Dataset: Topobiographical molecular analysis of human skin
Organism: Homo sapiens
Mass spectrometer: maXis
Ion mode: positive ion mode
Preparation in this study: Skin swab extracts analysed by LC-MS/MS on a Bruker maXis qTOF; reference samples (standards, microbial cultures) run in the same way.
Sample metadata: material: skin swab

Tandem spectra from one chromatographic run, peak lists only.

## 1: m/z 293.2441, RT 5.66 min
peak_list = [(291.1887,30),(283.1212,46),(280.6875,56),(277.2126,100),(275.2013,36),(275.1388,48),(265.2040,42),(249.1513,44),(232.1282,46),(197.1295,46),(179.0075,54),(173.1296,74),(163.0615,38),(137.0981,42),(135.0848,40),(123.1167,42),(121.0632,84),(119.0495,38),(117.0728,46),(95.0501,30),(93.0716,40)]

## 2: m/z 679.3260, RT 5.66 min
peak_list = [(677.4262,4),(677.3720,4),(662.3918,4),(662.3484,4),(623.8800,3),(623.4301,5),(484.2053,3),(474.8139,3),(367.1385,7),(366.1384,21),(365.1357,100),(363.2068,5),(351.1186,4),(338.1097,11),(337.9879,4),(337.1047,34),(333.2090,5),(245.1192,4),(230.1483,3),(197.1324,4),(141.0916,3),(113.9762,4)]

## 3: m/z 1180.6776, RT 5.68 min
peak_list = [(1104.4976,48),(1065.4512,61),(1006.4222,60),(1005.4410,79),(946.4166,100),(945.4223,61),(945.3751,48),(885.3862,59),(705.3392,60),(645.3046,43),(461.2622,40),(444.2606,39),(443.2522,43),(383.2372,37),(358.2297,57),(285.1590,47),(247.1519,45),(239.1433,45),(221.1308,56),(178.0856,44),(165.0837,52),(149.0998,37)]

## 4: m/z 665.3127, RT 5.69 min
peak_list = [(663.3748,7),(661.5046,5),(637.7529,5),(586.2784,4),(566.2562,6),(518.2723,5),(509.7256,6),(491.2751,4),(428.1129,4),(396.1738,4),(371.2158,4),(352.1223,17),(351.1201,100),(339.1733,4),(338.1073,10),(337.1040,46),(321.0971,5),(286.9750,4),(252.1703,4),(227.1149,5),(189.0951,4),(142.1137,5)]

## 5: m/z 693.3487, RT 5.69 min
peak_list = [(606.3155,10),(597.1315,12),(503.3558,10),(399.2349,10),(366.1406,25),(365.2219,10),(365.1383,100),(352.1198,22),(351.1209,55),(345.9113,12),(338.1561,10),(257.1263,10),(227.0999,9),(192.0733,10),(189.0678,11),(187.1507,10),(184.0789,11),(177.0882,10),(171.0795,9),(149.0925,10),(109.1027,10),(95.0530,11)]

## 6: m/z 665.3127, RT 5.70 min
peak_list = [(536.3291,4),(449.8572,4),(448.0986,4),(397.3143,4),(393.8698,4),(363.8323,4),(352.1244,13),(351.1216,100),(350.9475,4),(339.1055,8),(338.1779,4),(338.1078,25),(337.2365,6),(337.1068,87),(327.1789,4),(284.1928,4),(264.1528,4),(259.1708,4),(257.1486,4),(160.9913,4),(139.0795,5),(107.0864,6)]

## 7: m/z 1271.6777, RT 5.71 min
peak_list = [(1268.5719,26),(1267.5522,22),(1214.5227,26),(1212.5184,30),(1211.5067,52),(1153.4893,32),(1152.4771,34),(1151.4930,100),(1093.4725,31),(1092.4666,34),(1091.4775,69),(1033.4478,24),(1032.4498,25),(1031.4520,30),(972.4382,23),(971.4199,23),(911.4029,36),(851.3893,25),(469.2742,22),(409.2541,20),(234.1380,21),(117.0674,23)]

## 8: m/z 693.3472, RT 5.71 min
peak_list = [(687.2114,8),(547.0001,11),(544.2321,9),(536.2646,10),(448.1214,8),(366.1365,30),(365.1358,100),(352.1245,30),(351.8607,9),(351.1198,93),(345.0537,8),(333.2090,8),(274.1898,10),(267.9635,10),(257.1518,8),(249.0478,8),(220.0186,9),(210.0448,9),(206.1555,9),(194.1040,9),(193.1605,10),(158.0931,10)]

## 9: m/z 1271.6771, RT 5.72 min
peak_list = [(1268.6064,55),(1267.5736,62),(1213.4912,30),(1212.5048,60),(1211.5057,77),(1153.4867,41),(1152.4949,58),(1151.4858,90),(1093.4683,29),(1092.4728,62),(1091.4723,100),(1031.4449,58),(973.4219,38),(971.4168,33),(912.4047,50),(851.3734,50),(529.2899,33),(409.2577,33),(229.1270,26),(229.0984,29),(225.1338,31),(105.0708,31)]

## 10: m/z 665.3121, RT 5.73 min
peak_list = [(552.7538,11),(540.1442,9),(520.1797,9),(512.0671,9),(425.2954,10),(414.2720,10),(406.2257,10),(366.1458,9),(352.1186,27),(351.1206,100),(343.1360,9),(338.1070,12),(337.1035,59),(318.6896,9),(304.1328,9),(277.0949,9),(267.1570,10),(212.9800,9),(184.0743,10),(171.1055,9),(157.1047,16),(91.0580,13)]

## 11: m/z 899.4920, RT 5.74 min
peak_list = [(897.4496,60),(895.4425,82),(719.3226,69),(659.2995,94),(599.2872,85),(539.2634,100),(479.2363,97),(338.2206,75),(337.2160,74),(277.1936,94),(249.1687,63),(209.1319,93),(207.1187,87),(195.1099,59),(181.0999,96),(178.0778,68),(169.1040,54),(143.0859,56),(131.0883,59),(105.0687,65),(95.0899,56),(91.0551,65)]

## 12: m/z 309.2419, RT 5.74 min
peak_list = [(307.1535,7),(293.2083,15),(292.1969,12),(291.1957,11),(276.1999,5),(275.1969,5),(268.1655,5),(267.1530,12),(265.2156,7),(239.1359,5),(194.1539,5),(194.1248,27),(193.1224,100),(151.0753,5),(133.0979,5),(124.9925,5),(123.1123,4),(123.0837,5),(123.0420,16),(122.9690,5),(110.0330,5),(93.0726,6)]
